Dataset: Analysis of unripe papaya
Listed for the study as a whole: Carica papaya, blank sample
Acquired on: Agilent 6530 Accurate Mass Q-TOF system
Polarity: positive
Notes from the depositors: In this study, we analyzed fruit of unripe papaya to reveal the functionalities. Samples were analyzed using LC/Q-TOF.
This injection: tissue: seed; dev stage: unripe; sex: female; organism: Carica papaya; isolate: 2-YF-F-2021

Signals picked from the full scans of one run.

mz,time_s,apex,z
628.867,97,1.3e3,-
154.035,97,1.6e3,-
338.964,97,1.4e3,-
285.926,97,1.2e3,-
298.940,97,3.3e3,-
88.952,97,2.2e3,-
413.907,97,1.5e3,-
557.869,97,1.5e3,-
130.967,97,1.4e3,-
369.916,97,1.2e3,-
425.950,98,3.2e3,-
386.924,98,3.0e3,-
514.881,98,2.7e3,-
229.000,98,2.1e3,-
115.019,98,1.8e3,-
146.993,98,1.6e3,-
484.885,98,1.6e3,-
584.883,98,1.5e3,-
85.964,98,1.4e3,-
128.114,98,1.3e3,-
154.966,98,1.3e3,-
429.893,98,1.2e3,-
337.961,98,2.8e3,-
642.865,98,2.5e3,1
670.839,98,1.8e3,-
326.986,98,1.7e3,-
234.178,98,1.5e3,-
216.914,98,1.4e3,-
572.839,98,1.4e3,-
309.972,98,1.3e3,-
271.021,98,1.2e3,-
201.041,98,3.3e3,-
258.980,98,2.8e3,-
542.877,98,2.7e3,-
186.959,98,2.6e3,-
557.861,98,2.4e3,-
441.964,98,2.4e3,-
336.920,98,2.4e3,-
496.905,98,2.3e3,-
526.899,98,2.2e3,-
